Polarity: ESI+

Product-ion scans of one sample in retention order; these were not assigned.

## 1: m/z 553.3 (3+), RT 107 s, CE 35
425.7|18
451.5|16
457.0|22
461.5|8
481.4|9
489.5|10
499.0|9
504.6|9
520.0|12
524.0|8
527.7|22
532.3|12
533.6|13
536.0|9
538.5|16
542.0|34
575.1|23
575.9|14
583.3|14
602.0|9
621.9|13
622.8|11
630.2|13
632.0|57
632.9|13
669.2|7
676.3|30
677.1|16
680.4|11
681.6|21
690.5|100
701.3|15
702.0|13
733.0|27
746.9|10
821.2|8

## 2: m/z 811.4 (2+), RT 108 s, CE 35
666.2|10
666.9|5
680.3|53
722.8|12
723.4|4
728.0|5
736.9|100
738.0|3
788.3|12
789.0|6
793.3|4
793.9|5
995.4|3
1066.4|4
1164.5|6
1165.5|15
1166.6|3
1221.6|4
1222.6|8

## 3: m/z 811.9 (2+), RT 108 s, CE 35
666.1|8
666.8|12
667.5|3
679.8|10
680.6|72
681.4|11
723.1|20
728.7|5
736.7|40
737.3|100
737.9|24
788.8|27
789.5|5
794.1|19
995.5|4
1065.5|5
1066.5|5
1067.5|8
1164.6|8
1165.5|15
1166.5|20
1167.4|4
1222.6|6
1223.5|5

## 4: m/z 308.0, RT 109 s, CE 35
175.0|10
202.0|33
208.1|8
209.2|9
244.1|97
245.0|16
265.9|50
280.0|100

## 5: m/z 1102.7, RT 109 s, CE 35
339.2|7
357.6|5
391.1|3
485.4|23
486.3|11
487.4|9
514.4|4
599.5|4
608.3|13
620.5|6
633.3|4
647.3|27
648.3|29
665.3|99
666.3|100
746.5|5
835.3|3
875.1|6
891.5|4
892.3|12
893.0|6
893.6|4
923.6|4
971.5|9
989.5|5
1044.4|29
1084.6|51

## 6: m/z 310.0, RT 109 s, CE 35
177.0|5
202.0|9
204.1|25
208.1|5
209.2|8
210.2|3
211.1|3
244.1|35
245.2|6
246.1|59
247.1|7
268.0|58
282.0|100

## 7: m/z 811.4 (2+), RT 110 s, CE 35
666.1|17
666.9|3
679.8|12
680.4|42
722.7|12
723.5|4
727.9|9
736.3|15
737.0|100
738.0|4
788.4|25
793.4|13
995.4|4
1065.4|3
1066.5|7
1164.6|9
1165.5|17
1166.6|6
1221.6|4
1222.6|7
1223.6|3

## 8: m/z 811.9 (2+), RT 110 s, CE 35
666.1|6
667.0|12
680.2|22
680.9|43
722.8|4
723.6|12
728.6|6
737.1|100
737.9|18
789.0|25
793.8|5
794.5|7
802.6|4
1066.4|4
1067.5|5
1164.5|5
1165.5|12
1166.5|13
1167.5|4
1222.5|5
1223.5|6

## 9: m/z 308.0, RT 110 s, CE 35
175.1|10
180.1|3
202.1|31
208.1|8
209.2|8
244.1|87
245.2|11
266.0|48
280.1|100

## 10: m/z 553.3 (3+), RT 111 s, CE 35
421.3|18
425.8|24
426.6|16
451.3|51
457.0|43
460.6|31
466.2|17
468.3|16
481.4|32
488.9|17
489.5|16
504.7|22
519.7|32
526.6|17
527.6|16
532.0|25
533.8|22
538.9|25
541.4|22
542.1|25
566.6|16
575.2|31
575.9|30
622.1|53
630.5|15
631.9|78
676.3|56
677.0|23
682.1|23
690.4|100
691.3|16
701.4|22
733.1|38
747.1|22
812.6|16
821.1|16

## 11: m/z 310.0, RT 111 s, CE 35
177.1|5
180.1|3
202.0|9
204.0|20
208.1|5
209.2|5
225.0|3
244.1|26
245.1|6
246.1|58
247.1|9
268.0|53
282.1|100

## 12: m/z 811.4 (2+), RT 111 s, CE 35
666.0|6
666.6|10
679.9|17
680.6|40
722.7|9
723.3|5
727.8|4
728.6|3
736.9|100
737.9|3
788.3|15
789.2|5
793.6|9
1065.4|3
1066.4|7
1164.6|9
1165.6|16
1166.7|6
1221.6|4
1222.5|9

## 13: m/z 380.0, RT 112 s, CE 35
311.2|12
312.0|100

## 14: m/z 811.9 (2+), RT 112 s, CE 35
308.2|3
666.7|15
680.1|26
680.9|63
722.7|4
723.5|17
728.6|8
736.8|49
737.5|100
738.4|3
788.8|20
789.4|7
794.1|13
802.4|3
1065.5|4
1066.5|7
1067.5|8
1164.6|8
1165.6|12
1166.6|17
1167.7|4
1222.5|5
1223.5|9

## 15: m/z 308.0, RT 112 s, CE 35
175.1|8
180.1|4
202.0|25
208.1|6
209.1|11
244.1|84
245.2|13
266.0|48
280.0|100

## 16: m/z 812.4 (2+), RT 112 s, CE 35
308.1|3
665.9|4
666.6|11
667.4|11
680.5|38
681.4|44
723.3|9
724.0|12
728.2|4
729.0|4
737.0|56
737.9|100
789.4|30
794.3|7
795.0|11
803.0|4
996.4|4
1066.5|5
1067.5|5
1068.4|4
1165.5|11
1166.6|10
1167.5|11
1222.5|5
1223.7|5
1224.5|7

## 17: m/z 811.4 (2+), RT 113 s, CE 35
666.4|13
680.2|48
680.9|16
722.8|12
723.4|5
728.5|6
736.8|100
737.5|32
788.5|25
789.3|6
793.4|4
794.1|8
802.0|4
995.4|5
1065.7|4
1066.4|4
1164.6|7
1165.5|19
1166.6|8
1222.5|10
1223.6|4

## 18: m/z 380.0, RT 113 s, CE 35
311.8|100

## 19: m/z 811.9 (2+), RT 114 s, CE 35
666.2|6
666.9|16
680.0|10
680.7|58
681.5|12
722.9|6
723.6|13
728.2|6
728.9|4
736.7|39
737.4|100
788.9|25
793.7|5
794.5|7
802.4|4
1066.5|7
1067.5|6
1164.5|6
1165.5|14
1166.5|17
1221.7|3
1222.7|7
1223.6|8

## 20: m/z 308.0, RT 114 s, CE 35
175.1|8
180.2|4
202.1|32
208.1|8
209.2|8
244.1|93
245.1|12
265.9|50
280.0|100

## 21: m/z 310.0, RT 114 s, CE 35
177.2|6
202.1|9
204.1|16
208.1|6
209.2|6
210.1|3
225.1|3
240.0|4
244.0|31
245.2|6
246.1|53
247.2|7
268.0|44
282.0|100

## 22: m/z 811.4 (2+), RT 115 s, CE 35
666.1|18
667.0|5
680.2|42
680.9|18
722.7|12
723.4|4
728.0|5
736.9|100
737.9|5
788.3|16
789.0|9
793.6|7
794.5|4
802.2|4
995.4|4
1065.5|4
1066.4|6
1164.5|8
1165.5|18
1166.6|5
1222.5|6

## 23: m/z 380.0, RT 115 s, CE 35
311.9|100

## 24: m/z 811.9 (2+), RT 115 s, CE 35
666.0|8
666.9|13
680.6|60
681.4|11
722.7|6
723.5|11
728.9|3
736.6|23
737.4|100
788.9|18
794.2|9
1066.4|6
1067.5|6
1164.8|6
1165.6|8
1166.5|13
1167.5|4
1222.5|5
1223.6|5

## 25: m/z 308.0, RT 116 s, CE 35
175.1|7
202.0|33
208.1|8
209.2|8
237.9|3
244.1|81
245.0|10
266.0|50
280.1|100

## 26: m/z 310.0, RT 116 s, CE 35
175.0|4
177.0|4
202.1|9
204.0|21
208.3|4
209.2|6
225.1|3
244.1|27
245.0|4
246.1|54
247.2|8
268.0|48
282.0|100

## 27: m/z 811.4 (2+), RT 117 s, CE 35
665.8|6
666.6|12
680.2|49
680.9|15
722.3|3
723.0|13
728.0|7
736.7|100
737.4|20
788.2|17
788.9|5
793.2|7
794.0|6
1065.4|5
1066.4|7
1164.5|10
1165.4|16
1166.6|4
1221.5|6
1222.5|8

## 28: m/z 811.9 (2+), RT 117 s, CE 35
666.0|3
666.8|10
667.4|4
680.1|17
680.9|44
722.6|6
723.4|19
728.2|4
728.9|3
736.5|26
737.3|100
737.9|25
788.9|22
789.6|4
794.1|8
802.6|4
1065.6|3
1066.5|4
1067.5|6
1164.5|4
1165.6|10
1166.5|13
1167.7|4
1222.7|5
1223.6|4

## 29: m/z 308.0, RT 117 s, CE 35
175.0|8
180.1|3
202.0|27
208.1|8
209.2|8
244.1|86
245.1|12
265.9|49
280.1|100

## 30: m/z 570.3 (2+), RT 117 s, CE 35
483.0|6
492.1|4
505.8|5
539.6|6
541.5|100
561.5|11

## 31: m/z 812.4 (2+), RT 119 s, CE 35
658.2|3
666.3|5
667.4|11
680.6|61
681.5|34
682.5|5
723.0|14
724.0|12
728.2|4
729.0|3
737.1|72
737.9|100
738.9|9
785.8|3
789.4|35
794.7|8
795.5|3
802.8|4
997.4|4
1066.7|5
1067.6|5
1068.6|7
1164.4|3
1165.4|11
1166.5|16
1167.5|14
1222.4|7
1223.5|11
1224.5|9

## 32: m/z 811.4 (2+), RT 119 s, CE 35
665.7|3
666.4|13
679.9|19
680.5|41
722.9|13
727.7|3
736.7|100
737.4|27
788.3|14
788.9|5
793.7|10
995.4|4
1065.4|4
1066.4|7
1164.5|8
1165.5|17
1166.5|4
1222.6|6

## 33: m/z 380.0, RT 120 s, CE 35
311.9|100

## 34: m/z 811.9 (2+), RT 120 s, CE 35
666.2|5
666.8|13
680.2|29
680.9|56
722.7|5
723.4|17
728.5|7
736.8|54
737.5|100
738.4|3
788.8|21
789.5|7
794.1|14
1065.4|3
1066.5|5
1067.5|4
1164.5|6
1165.5|12
1166.5|18
1167.5|3
1222.5|7
1223.6|8

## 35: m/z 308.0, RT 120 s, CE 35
175.1|9
180.1|4
202.1|28
208.1|7
209.2|9
244.1|85
245.1|12
265.9|56
280.1|100

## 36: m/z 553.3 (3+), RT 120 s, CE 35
425.7|19
451.3|17
457.1|54
460.6|14
466.1|25
468.0|13
473.9|31
490.5|16
499.1|16
520.0|22
526.2|15
528.2|16
533.5|29
537.9|21
538.9|17
541.8|100
547.3|32
575.2|45
575.9|24
593.3|14
608.0|17
610.6|15
621.9|16
631.7|74
632.6|40
676.5|85
677.6|31
680.5|14
681.9|55
690.2|96
690.9|56
691.5|16
701.7|51
733.3|22
738.4|16
747.0|32

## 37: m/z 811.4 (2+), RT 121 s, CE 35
666.3|15
680.2|48
680.9|17
722.8|12
723.5|4
728.1|4
736.4|17
737.2|100
788.3|18
789.1|6
793.2|5
793.8|6
995.5|3
1065.5|4
1066.4|8
1164.6|7
1165.5|16
1166.5|5
1222.5|7

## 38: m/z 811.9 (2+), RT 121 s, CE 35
666.1|6
666.9|12
680.2|24
680.9|48
722.9|8
723.6|13
728.2|4
729.0|5
736.7|32
737.4|100
789.0|27
793.8|7
794.4|7
802.6|3
995.5|3
1066.5|5
1067.6|6
1164.6|5
1165.5|12
1166.5|14
1167.6|3
1222.6|6
1223.5|6

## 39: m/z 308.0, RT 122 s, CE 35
175.1|8
180.2|3
202.0|26
208.1|7
209.2|8
244.1|92
245.1|14
265.9|51
280.0|100

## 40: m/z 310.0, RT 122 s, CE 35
177.1|7
202.0|9
204.1|22
208.1|6
209.1|8
211.2|4
240.0|3
244.1|32
245.1|6
246.1|59
247.1|8
268.0|60
282.1|100
